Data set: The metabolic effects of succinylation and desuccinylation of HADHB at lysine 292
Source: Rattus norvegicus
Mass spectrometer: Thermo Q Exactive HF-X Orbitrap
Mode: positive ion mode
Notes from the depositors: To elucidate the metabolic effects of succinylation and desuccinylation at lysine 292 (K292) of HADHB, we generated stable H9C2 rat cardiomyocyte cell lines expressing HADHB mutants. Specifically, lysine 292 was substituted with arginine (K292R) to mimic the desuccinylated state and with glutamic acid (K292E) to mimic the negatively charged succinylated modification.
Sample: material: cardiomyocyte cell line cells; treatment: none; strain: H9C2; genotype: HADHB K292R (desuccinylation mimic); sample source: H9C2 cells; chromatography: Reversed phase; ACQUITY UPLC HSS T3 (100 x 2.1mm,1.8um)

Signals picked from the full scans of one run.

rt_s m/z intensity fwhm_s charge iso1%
105 188.0684 6.7e6 10 - -
105 204.0870 2.0e6 11 - -
105 186.0758 1.5e6 29 - -
105 148.0755 1.4e6 9 - -
105 139.9822 1.4e6 40 - -
105 121.0775 1.1e6 11 - -
105 299.0609 1.0e6 34 - -
105 329.4275 9.6e5 5 - -
106 91.0548 8.0e6 11 1 8
106 134.0270 3.0e6 9 - -
106 88.0222 2.1e6 9 - -
106 119.0735 1.9e6 10 - -
106 167.1065 1.7e6 25 - -
106 446.1201 1.4e6 35 - -
106 77.0393 1.4e6 8 - -
106 280.0270 1.1e6 13 - -
106 483.9916 1.1e6 25 - -
106 100.5104 9.8e5 30 - -
106 137.0711 7.8e5 11 - -
106 211.1073 7.6e5 7 - -
106 99.0558 7.0e5 4 - -
107 120.0913 3.8e6 9 - -
107 203.2232 2.0e6 23 - -
107 121.0786 1.8e6 7 - -
107 140.0687 1.5e6 45 - -
107 190.0864 1.4e6 11 - -
107 338.3410 9.2e5 26 - -
107 153.9788 9.1e5 36 - -
107 139.4971 8.2e5 28 - -
107 196.0036 2.2e6 97 - -
107 201.4612 2.1e6 7 - -
107 201.0886 1.2e6 35 - -
107 222.1123 1.1e6 13 - -
107 242.1185 1.0e6 9 - -
107 124.0758 8.6e5 24 - -
107 76.0650 8.3e5 34 - -
107 117.0743 7.4e5 13 - -
108 438.9003 1.9e6 8 3 49
108 109.0453 1.6e6 13 - -
108 85.0765 1.2e6 18 - -
108 89.0795 1.2e6 72 - -
108 245.0773 8.3e5 25 - -
108 135.0439 8.3e5 26 - -
109 143.1069 2.4e6 64 - -
109 135.1171 1.1e6 53 - -
109 219.1746 8.9e5 24 - -
109 229.1435 8.1e5 28 - -
109 81.0535 6.1e5 3 - -
109 115.0703 5.9e5 16 - -
110 127.0503 1.0e6 9 - -
110 229.0268 7.6e5 23 - -
110 113.1074 6.1e5 7 - -
110 122.0967 6.9e6 31 1 11
110 186.9949 1.6e6 67 - -
110 202.9695 8.1e5 7 - -
110 172.9768 7.0e5 22 - -
111 212.1183 2.2e6 7 - -
111 343.8654 1.6e6 8 3 50
111 328.1380 1.4e6 9 - -
111 180.1177 7.8e5 6 - -
111 268.9981 7.5e5 26 - -
111 87.0810 6.8e5 10 - -
111 225.1315 6.0e5 5 - -
112 591.9814 2.9e6 169 1 20
112 177.1019 1.9e6 10 - -
112 271.6677 1.6e6 4 - -
112 163.1245 7.6e5 11 - -
112 568.9559 6.3e5 20 - -
112 163.0751 5.8e5 10 - -
112 197.1535 5.5e5 18 - -
112 140.0175 4.9e5 9 - -
113 304.1828 1.7e6 5 3 64
113 142.1226 1.2e6 25 - -
113 217.1801 1.0e6 26 - -
113 116.5243 6.3e5 5 - -
113 154.9783 5.6e5 8 - -
113 257.6612 1.4e6 7 - -
113 156.1385 7.8e5 22 - -
113 223.0963 5.8e5 10 - -
113 279.1336 5.2e5 6 - -
113 128.0422 4.6e5 7 - -
113 116.9949 4.3e5 10 - -
114 257.1604 1.5e6 6 - -
114 95.0689 8.9e5 29 - -
114 155.9936 7.4e5 22 - -
114 241.0500 7.3e5 18 - -
114 221.0924 6.6e5 5 - -
114 148.1162 4.6e5 5 - -
115 267.1087 6.1e6 6 - -
115 257.4095 2.2e6 5 - -
115 208.6476 1.0e6 5 - -
115 253.1439 9.7e5 7 - -
115 170.0814 8.0e5 25 - -
115 141.9835 7.3e5 6 - -
115 156.0420 6.1e5 8 - -
115 99.0558 5.0e5 16 - -
116 104.9928 5.1e6 94 - -
116 310.1762 1.1e6 5 - -
116 112.0508 9.9e5 55 - -
116 195.1143 9.6e5 4 - -
